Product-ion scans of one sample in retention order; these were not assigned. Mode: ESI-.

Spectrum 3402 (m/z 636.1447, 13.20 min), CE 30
84.0091 (999)

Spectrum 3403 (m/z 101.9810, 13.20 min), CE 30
97.4413 (999), 82.5846 (696), 80.1761 (692), 74.0716 (847), 70.6380 (672), 52.6594 (793)

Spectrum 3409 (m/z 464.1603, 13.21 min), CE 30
379.1418 (32), 362.1339 (31), 361.1324 (129), 267.2335 (78), 96.9600 (255), 84.0091 (999)

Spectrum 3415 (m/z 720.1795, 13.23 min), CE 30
535.1298 (41), 515.1273 (47), 455.1094 (37), 84.0091 (999), 61.9883 (40)

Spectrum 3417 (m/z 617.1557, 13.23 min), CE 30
617.1542 (999), 549.2499 (287), 503.2484 (536), 81.9667 (183), 54.9162 (150)

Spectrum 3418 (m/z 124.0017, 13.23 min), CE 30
97.4390 (496), 85.7886 (154), 72.6776 (151), 68.2055 (999), 68.0752 (175), 65.5841 (147), 63.0485 (167), 62.6726 (139), 58.4187 (166), 50.7168 (143)

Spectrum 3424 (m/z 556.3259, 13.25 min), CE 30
556.3198 (108), 472.3130 (156), 471.3096 (999), 453.2998 (438), 451.2805 (92), 345.6881 (76), 179.1927 (66), 61.9884 (255), 56.9635 (61)

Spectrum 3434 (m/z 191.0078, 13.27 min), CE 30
146.9386 (291), 103.9205 (40), 102.9487 (999), 87.9253 (68), 61.9885 (37), 58.9590 (44), 56.9958 (96)

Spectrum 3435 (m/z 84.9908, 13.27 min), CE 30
82.4984 (999), 82.4154 (787), 53.0574 (903)

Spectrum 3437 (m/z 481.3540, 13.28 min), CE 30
481.3581 (999), 413.2659 (226), 406.1526 (150), 222.9654 (175), 205.9064 (205), 96.9601 (220), 80.9592 (194)

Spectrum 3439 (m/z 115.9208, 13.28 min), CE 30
97.4397 (676), 76.4565 (142), 72.8983 (137), 67.9257 (999)

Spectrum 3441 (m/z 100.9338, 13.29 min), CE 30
96.2831 (976), 93.8979 (999), 70.6402 (994), 62.7791 (948)

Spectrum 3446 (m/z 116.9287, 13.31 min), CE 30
62.2715 (866), 59.7728 (774), 54.9430 (999)

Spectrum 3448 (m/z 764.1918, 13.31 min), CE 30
685.3788 (35), 614.1711 (31), 559.1157 (82), 539.1081 (32), 375.0418 (37), 355.0363 (34), 84.0090 (999)

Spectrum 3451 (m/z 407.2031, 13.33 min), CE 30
346.0305 (31), 340.2180 (46), 339.2156 (729), 316.3448 (31), 272.2321 (88), 271.2279 (999), 180.8250 (38), 112.9856 (816)

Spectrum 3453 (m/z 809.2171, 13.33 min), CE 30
809.2165 (999), 623.1412 (208), 597.4036 (146), 177.8200 (145)

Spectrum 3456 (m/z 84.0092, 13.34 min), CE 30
78.7305 (852), 70.5073 (999)

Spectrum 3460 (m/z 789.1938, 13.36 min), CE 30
789.1907 (999), 772.6313 (508), 643.1352 (651), 623.1230 (889), 583.1179 (475), 575.0439 (389), 394.7674 (318), 368.0115 (349), 328.9472 (345), 295.2282 (505), 263.0673 (337), 255.2341 (392), 253.3157 (389)

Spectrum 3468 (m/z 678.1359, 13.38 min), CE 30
61.9884 (999)

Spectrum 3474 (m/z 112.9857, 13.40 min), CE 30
97.5983 (473), 97.4413 (999), 75.3277 (351), 72.4891 (381), 71.8138 (351), 68.4044 (859), 68.4006 (983), 65.1928 (399), 62.6966 (385), 53.0872 (343), 51.9653 (516)

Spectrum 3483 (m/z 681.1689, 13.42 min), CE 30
681.1718 (999), 398.1408 (256), 397.1361 (202), 227.8955 (192), 140.0300 (174), 99.0036 (170)

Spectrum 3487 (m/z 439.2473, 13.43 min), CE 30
439.2468 (999), 422.1521 (27), 422.1028 (124), 421.1001 (911), 393.2936 (131), 365.2091 (40), 347.1997 (76), 211.2061 (130), 171.0066 (51), 152.9959 (573), 78.9591 (324), 68.0650 (152)

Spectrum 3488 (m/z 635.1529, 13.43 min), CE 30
622.5590 (511), 568.8815 (560), 499.3070 (534), 467.5095 (568), 246.9989 (466), 194.2416 (536), 177.1000 (546), 170.9617 (421), 115.9205 (514), 84.0092 (999), 51.9618 (442)

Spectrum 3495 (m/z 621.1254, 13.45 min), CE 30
524.6275 (862), 446.3756 (856), 374.9135 (977), 297.9655 (999), 205.0079 (809)

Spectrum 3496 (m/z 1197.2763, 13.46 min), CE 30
989.2511 (974), 891.5468 (812), 772.5466 (853), 724.0818 (999), 544.2399 (751), 414.3090 (712)

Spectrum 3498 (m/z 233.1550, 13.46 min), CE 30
233.2035 (7), 233.1548 (999), 233.1067 (7)

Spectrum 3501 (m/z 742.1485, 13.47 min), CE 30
67.9823 (56), 61.9884 (999)

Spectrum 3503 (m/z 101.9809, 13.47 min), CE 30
97.4381 (999), 95.7835 (171), 92.2785 (150), 52.2718 (159)

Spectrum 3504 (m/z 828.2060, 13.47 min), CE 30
643.1334 (37), 623.1285 (34), 84.0091 (999)

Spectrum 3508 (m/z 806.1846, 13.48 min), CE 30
61.9884 (999)

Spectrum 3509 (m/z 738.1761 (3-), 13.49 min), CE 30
855.8842 (43), 827.6432 (49), 582.2123 (41), 515.9588 (39), 458.2662 (64), 414.0128 (37), 407.0792 (44), 280.2357 (91), 279.2330 (999), 277.2175 (60), 255.4466 (40), 224.9827 (38), 224.3764 (39), 152.9954 (114)

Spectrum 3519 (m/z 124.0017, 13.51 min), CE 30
104.2793 (209), 97.4387 (758), 68.2060 (999), 68.2020 (436), 54.9323 (228)

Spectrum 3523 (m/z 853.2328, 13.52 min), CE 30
853.2405 (999), 736.5378 (193), 707.1452 (304), 687.1370 (432), 177.8047 (163), 110.8741 (152), 65.0520 (163)

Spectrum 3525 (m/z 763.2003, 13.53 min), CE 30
638.9147 (495), 539.4869 (470), 491.0827 (403), 363.8896 (434), 194.8582 (402), 84.0091 (999), 70.9518 (429), 61.9885 (507)

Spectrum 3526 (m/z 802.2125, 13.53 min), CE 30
141.0644 (33), 84.0091 (999)

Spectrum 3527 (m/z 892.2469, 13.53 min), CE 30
864.1674 (54), 800.9599 (51), 687.1392 (146), 650.7875 (44), 495.5497 (48), 460.9060 (47), 84.0091 (999), 74.0600 (54)

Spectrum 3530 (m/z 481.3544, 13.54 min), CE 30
204.9589 (32), 96.9600 (999)

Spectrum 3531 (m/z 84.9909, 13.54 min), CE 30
73.9385 (118), 67.8125 (999), 67.8085 (250), 50.6051 (129)

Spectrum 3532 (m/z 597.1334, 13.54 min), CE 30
537.3682 (167), 536.3734 (393), 459.7769 (122), 312.2990 (191), 311.2961 (518), 196.7785 (117), 148.1184 (126), 128.0652 (112), 124.8868 (102), 67.8831 (999)

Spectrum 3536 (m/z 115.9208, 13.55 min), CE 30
67.9613 (999)

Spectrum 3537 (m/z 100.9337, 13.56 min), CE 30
97.4387 (814), 68.2668 (446), 68.2628 (999), 64.7385 (322), 53.0501 (253)

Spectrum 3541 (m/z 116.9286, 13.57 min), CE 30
97.4439 (474), 97.4372 (999), 91.1797 (231)

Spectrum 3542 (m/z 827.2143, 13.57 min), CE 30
772.6217 (768), 288.8126 (471), 222.8100 (530), 186.9578 (437), 103.0141 (498), 84.0092 (999), 61.9884 (543)

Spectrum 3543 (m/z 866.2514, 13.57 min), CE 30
772.7042 (109), 736.7616 (77), 587.7934 (79), 443.1313 (82), 407.7427 (77), 357.9477 (75), 158.1224 (68), 84.0091 (999), 67.9759 (528), 65.9605 (63)

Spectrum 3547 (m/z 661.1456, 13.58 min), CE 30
661.1495 (730), 286.9741 (166), 168.9750 (134), 130.9775 (154), 103.0199 (143), 68.0844 (999), 61.9884 (175), 60.9078 (134)

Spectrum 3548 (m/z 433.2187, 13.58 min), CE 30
366.2358 (36), 365.2311 (817), 298.2464 (51), 297.2751 (52), 297.2436 (719), 296.6868 (35), 207.1012 (59), 185.1181 (280), 112.9857 (999), 78.9591 (175)

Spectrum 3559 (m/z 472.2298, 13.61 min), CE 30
387.2147 (313), 363.2166 (167), 349.2145 (112), 319.2256 (523), 317.2103 (198), 223.1311 (111), 207.1005 (999), 179.0787 (96), 151.9969 (320), 137.9834 (93), 84.9908 (799)

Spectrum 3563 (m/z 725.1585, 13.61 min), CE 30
725.1616 (999), 493.0852 (369), 333.0357 (141), 207.1010 (536), 185.8826 (150), 180.0156 (162), 118.9956 (131), 114.9360 (124), 89.9157 (125)

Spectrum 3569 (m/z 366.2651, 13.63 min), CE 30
298.2475 (999), 297.2439 (75), 276.7534 (44), 213.9720 (50), 207.1005 (42), 186.1222 (176), 185.1180 (208), 141.9597 (54), 109.9631 (42), 96.8666 (36), 82.9770 (36), 68.0064 (264), 59.9900 (39), 56.9958 (90)

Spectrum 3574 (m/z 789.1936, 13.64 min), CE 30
789.1937 (999), 787.6151 (120), 772.5823 (126), 677.1339 (111), 643.1321 (159), 618.3915 (115), 603.5255 (126), 520.1951 (113), 191.2044 (102), 129.9540 (84), 117.9423 (106)

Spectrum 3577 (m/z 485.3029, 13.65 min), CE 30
146.8608 (119), 119.1844 (101), 84.0091 (999), 76.5847 (109), 70.6406 (113), 59.8215 (120), 57.1646 (113)

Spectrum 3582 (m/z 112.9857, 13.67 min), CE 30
85.7660 (868), 59.9871 (999), 58.4216 (892)

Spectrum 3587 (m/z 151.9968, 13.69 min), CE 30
124.8931 (354), 109.9817 (327), 97.4390 (726), 84.9909 (937), 75.4351 (330), 75.1310 (299), 68.7531 (999), 60.6790 (314)

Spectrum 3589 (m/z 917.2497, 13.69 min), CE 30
917.2495 (999), 853.2820 (495), 771.1862 (494), 632.0229 (532), 293.0570 (507), 288.1555 (468)

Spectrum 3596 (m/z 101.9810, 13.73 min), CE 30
87.2838 (999), 81.2242 (934), 54.7180 (900), 54.6002 (764)

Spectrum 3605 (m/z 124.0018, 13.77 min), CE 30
116.7881 (962), 78.5363 (951), 76.4024 (950), 66.6949 (881), 56.6418 (999)

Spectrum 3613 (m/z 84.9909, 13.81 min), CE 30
70.4697 (999), 54.9394 (842), 54.6945 (742), 50.9416 (846)

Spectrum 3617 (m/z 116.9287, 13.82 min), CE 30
113.7229 (799), 91.1705 (926), 73.8151 (999), 69.8002 (781)

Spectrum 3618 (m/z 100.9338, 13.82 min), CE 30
93.5773 (850), 79.2065 (816), 76.6300 (776), 73.7436 (999), 73.7195 (775)

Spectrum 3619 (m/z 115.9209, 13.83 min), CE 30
97.4406 (466), 97.1610 (206), 95.0572 (205), 91.9146 (222), 68.5220 (999), 64.2828 (199), 63.4168 (223), 53.1272 (194)

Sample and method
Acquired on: Thermo Scientific Q Exactive Plus
